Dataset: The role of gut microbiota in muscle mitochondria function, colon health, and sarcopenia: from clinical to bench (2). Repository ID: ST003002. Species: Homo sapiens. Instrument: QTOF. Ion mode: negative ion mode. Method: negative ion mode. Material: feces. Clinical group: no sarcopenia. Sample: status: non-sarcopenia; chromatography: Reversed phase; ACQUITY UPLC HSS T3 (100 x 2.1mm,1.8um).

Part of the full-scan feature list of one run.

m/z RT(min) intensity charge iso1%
127.871 0.94 6.4e2 - -
201.889 0.94 4.8e2 - -
255.822 0.94 4.6e2 - -
243.898 0.94 4.4e2 - -
125.874 0.95 8.9e2 - -
257.819 0.95 5.1e2 - -
199.805 0.95 9.4e2 - -
216.909 0.95 9.4e2 - -
122.025 0.95 8.7e2 - -
197.903 0.95 4.8e2 - -
97.961 0.95 4.7e2 - -
117.020 0.96 3.1e2 - -
142.051 0.97 3.5e2 - -
245.113 0.98 3.6e2 - -
198.075 0.99 5.5e2 - -
95.062 0.99 4.9e2 - -
117.075 0.99 3.9e2 - -
305.086 0.99 3.3e2 - -
291.989 1.00 1.0e3 - -
151.061 1.00 6.0e2 - -
181.938 1.00 5.7e2 - -
274.061 1.00 4.6e2 - -
301.047 1.00 5.6e2 - -
147.946 1.00 4.1e2 - -
113.989 1.00 3.9e2 - -
181.011 1.00 3.2e2 - -
131.035 1.01 4.4e2 - -
232.975 1.02 6.0e2 - -
129.936 1.02 3.9e2 - -
267.939 1.02 2.9e2 - -
130.944 1.03 8.3e2 - -
226.978 1.03 6.1e2 - -
207.968 1.03 4.9e2 - -
192.958 1.04 4.4e2 - -
225.932 1.05 6.4e2 - -
167.909 1.05 3.5e2 - -
393.893 1.05 3.7e2 - -
121.923 1.05 3.6e2 - -
195.933 1.05 2.5e2 - -
165.913 1.06 8.3e2 - -
203.104 1.08 5.5e2 - -
145.862 1.08 3.7e2 - -
1036.991 1.08 3.2e2 - -
201.889 1.09 8.6e2 - -
203.886 1.09 5.5e2 - -
184.885 1.09 4.1e2 - -
177.845 1.10 9.7e2 - -
257.819 1.10 9.2e2 - -
223.848 1.10 8.9e2 - -
179.841 1.10 8.9e2 - -
230.114 1.10 6.1e2 - -
185.875 1.10 4.4e2 - -
186.856 1.10 3.0e2 - -
97.960 1.10 8.1e2 - -
181.838 1.10 4.5e2 - -
187.108 1.11 5.6e2 - -
378.917 1.11 4.3e2 - -
403.054 1.12 1.1e3 - -
150.042 1.12 1.1e3 - -
313.140 1.12 1.1e3 - -
217.119 1.12 1.0e3 - -
421.065 1.12 9.8e2 - -
173.093 1.12 8.5e2 - -
530.134 1.12 7.5e2 - -
415.172 1.12 5.2e2 - -
583.117 1.12 5.0e2 - -
81.954 1.12 4.2e2 - -
215.057 1.12 4.0e2 - -
88.989 1.12 3.9e2 - -
233.066 1.12 3.8e2 - -
300.016 1.12 3.4e2 - -
92.026 1.13 1.1e3 - -
134.047 1.13 1.1e3 - -
305.087 1.13 9.3e2 - -
144.066 1.13 8.6e2 - -
82.954 1.13 8.2e2 - -
183.016 1.13 7.4e2 - -
343.063 1.13 7.3e2 - -
133.015 1.13 7.2e2 - -
254.981 1.13 6.5e2 - -
160.062 1.13 6.2e2 - -
503.115 1.13 6.1e2 - -
521.126 1.13 5.4e2 - -
361.072 1.13 5.2e2 - -
231.135 1.13 5.1e2 - -
244.130 1.13 5.1e2 - -
383.120 1.13 4.5e2 - -
336.104 1.13 4.0e2 - -
232.083 1.13 3.5e2 - -
108.020 1.14 7.7e2 - -
527.087 1.14 4.7e2 - -
200.056 1.14 4.4e2 - -
248.023 1.14 1.1e3 - -
341.029 1.14 9.3e2 - -
403.904 1.14 7.6e2 - -
374.156 1.14 5.6e2 - -
110.025 1.14 5.1e2 - -
983.989 1.14 3.1e2 - -
367.927 1.15 1.0e3 - -
405.900 1.15 6.7e2 - -
